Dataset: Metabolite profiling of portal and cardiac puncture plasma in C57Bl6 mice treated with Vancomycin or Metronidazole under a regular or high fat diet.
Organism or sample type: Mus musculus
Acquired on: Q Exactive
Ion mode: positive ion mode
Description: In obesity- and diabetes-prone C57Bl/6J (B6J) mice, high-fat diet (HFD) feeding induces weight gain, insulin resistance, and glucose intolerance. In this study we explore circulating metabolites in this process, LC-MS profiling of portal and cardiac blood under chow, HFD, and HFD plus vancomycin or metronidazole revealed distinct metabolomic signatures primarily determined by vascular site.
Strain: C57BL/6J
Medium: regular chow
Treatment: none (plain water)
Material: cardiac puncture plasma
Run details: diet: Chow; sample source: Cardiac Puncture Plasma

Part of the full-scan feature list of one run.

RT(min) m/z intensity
7.65 118.064 2.0e5
7.65 572.365 4.6e5
7.65 128.106 3.7e5
7.65 590.354 3.5e5
7.65 139.122 2.0e5
7.65 401.259 1.8e5
7.66 550.384 2.6e6
7.66 242.924 8.9e5
7.66 180.903 4.0e5
7.66 174.937 2.7e5
7.66 650.278 2.0e5
7.66 158.921 5.3e5
7.66 184.984 2.6e5
7.66 628.294 2.5e5
7.67 174.895 1.1e6
7.67 106.950 7.1e5
7.67 196.877 7.0e5
7.67 510.352 3.8e5
7.67 258.897 1.5e6
7.67 576.338 1.1e6
7.67 588.338 8.7e5
7.67 443.270 3.3e5
7.67 480.342 3.1e5
7.67 189.051 2.9e5
7.67 280.837 2.4e5
7.67 342.858 3.8e5
7.67 233.077 3.6e5
7.68 426.819 4.4e5
7.68 644.268 3.8e5
7.68 453.734 2.2e5
7.68 176.893 2.1e5
7.69 192.909 4.2e5
7.69 214.849 3.5e5
7.69 510.780 2.8e5
7.69 464.199 2.5e5
7.69 594.740 1.9e5
7.69 190.911 2.7e6
7.69 212.850 1.6e6
7.69 442.793 1.4e6
7.69 358.832 1.4e6
7.69 174.895 1.3e6
7.69 526.754 1.0e6
7.69 580.275 7.4e5
7.69 106.950 6.0e5
7.69 610.713 4.6e5
7.69 296.811 4.0e5
7.69 380.771 3.0e5
7.69 778.633 2.3e5
7.69 118.064 1.9e5
7.70 374.806 2.1e6
7.70 252.044 8.8e5
7.70 690.250 7.8e5
7.70 626.687 6.2e5
7.70 86.096 5.6e5
7.70 608.291 5.5e5
7.70 528.753 4.3e5
7.70 210.881 4.3e5
7.70 710.647 4.0e5
7.70 628.685 4.0e5
7.70 126.920 3.8e5
7.70 612.711 3.0e5
7.70 462.763 2.6e5
7.70 696.672 2.2e5
7.70 294.841 7.2e5
7.70 694.673 3.2e5
7.70 794.608 2.7e5
7.71 542.728 2.4e6
7.71 79.989 3.7e5
7.71 546.724 2.8e5
7.71 607.295 2.5e6
7.71 293.846 2.3e5
7.71 166.950 2.2e5
7.71 774.211 2.0e5
7.71 712.645 2.7e5
7.71 609.290 2.5e5
7.72 642.251 2.2e6
7.72 730.243 1.8e6
7.72 105.110 1.4e6
7.72 726.212 8.0e5
7.72 548.369 6.5e5
7.72 586.324 3.9e5
7.72 710.238 2.4e5
7.72 71.808 1.9e5
7.72 184.072 5.8e5
7.72 561.292 4.0e5
7.72 798.229 2.6e5
7.72 536.368 1.9e5
7.73 86.096 1.7e6
7.73 618.252 8.9e5
7.73 714.269 6.8e5
7.73 207.205 3.3e5
7.74 630.309 1.3e6
7.74 130.085 6.6e5
7.74 131.090 3.7e5
7.74 702.212 2.6e5
7.74 330.109 1.9e5
7.74 447.858 1.9e5
7.74 365.895 1.8e5
7.74 279.936 7.0e5
7.74 666.252 6.0e5
7.74 363.897 4.8e5
7.74 347.923 3.9e5
7.74 130.122 2.9e5
7.74 520.296 2.5e5
7.74 668.268 1.9e5
7.75 584.309 2.5e6
7.75 263.963 3.4e5
7.75 261.926 2.4e5
7.75 506.359 1.9e5
7.76 102.127 2.1e6
7.76 130.086 8.0e5
7.76 556.276 2.2e5
7.76 719.334 2.0e5
7.76 180.002 2.1e6
7.76 102.054 1.9e6
7.76 74.060 1.2e6
7.76 644.268 8.6e5
7.76 223.971 5.8e5
7.76 277.103 2.7e5
7.76 247.127 2.6e5
7.76 650.278 2.5e5
7.76 567.321 3.6e5
7.76 207.997 3.2e5
7.76 84.044 2.2e5
7.77 717.318 2.3e5
7.77 158.921 2.1e5
7.77 102.127 2.6e6
7.77 164.028 4.5e5
7.77 331.949 2.2e5
7.77 130.586 1.7e5
7.77 128.070 1.7e5
7.78 548.308 1.6e6
7.78 566.317 1.2e6
7.78 130.049 6.9e5
7.78 628.294 6.8e5
7.78 580.276 1.2e6
7.78 104.070 3.4e5
7.78 532.277 2.7e5
7.79 532.335 4.2e5
7.79 282.117 2.1e5
7.79 106.049 2.2e6
7.79 154.097 3.7e5
7.80 150.112 6.6e5
7.80 88.039 2.2e5
7.80 315.098 2.1e5
7.80 626.277 6.8e5
7.80 564.301 4.5e5
7.80 181.960 5.4e5
7.80 139.122 1.8e5
7.81 130.082 3.3e5
7.81 246.168 1.8e6
7.81 610.304 2.8e5
7.81 128.106 2.6e5
7.81 134.080 2.1e5
7.82 560.290 1.1e6
7.82 165.987 7.3e5
7.82 602.279 6.0e5
7.82 497.370 3.6e5
7.83 502.326 3.8e5
7.83 159.981 1.7e5
7.83 508.337 8.1e5
7.84 510.389 5.5e5
7.84 150.013 5.4e5
7.84 124.333 1.9e5
7.84 497.378 6.2e5
7.84 81.017 2.8e5
7.84 778.481 2.7e5
7.84 599.434 2.4e5
7.84 509.340 2.3e5
7.85 523.344 8.0e5
7.85 478.326 5.2e5
7.85 124.082 9.2e5
7.85 88.039 6.0e5
7.86 537.294 4.5e5
7.86 116.106 3.8e5
7.86 587.308 2.1e5
7.86 639.934 1.8e5
7.86 765.980 2.1e5
7.86 124.999 1.8e5
7.87 540.362 6.8e5
7.87 245.148 3.0e5
7.87 86.096 9.2e5
7.87 465.283 3.9e5
7.87 100.075 2.2e5
7.88 116.106 5.4e5
7.88 777.980 2.4e5
7.88 603.282 1.8e5
7.88 508.373 1.0e6
7.88 766.482 2.1e5
7.89 120.101 1.3e6
7.89 586.305 7.1e5
7.90 580.240 2.9e5
7.90 84.911 9.1e5
7.90 90.976 3.9e5
7.90 244.152 1.7e5
7.91 86.908 4.0e5
7.92 532.277 2.2e6
7.93 91.058 1.5e6
7.93 520.277 8.1e5
7.93 697.332 2.3e5
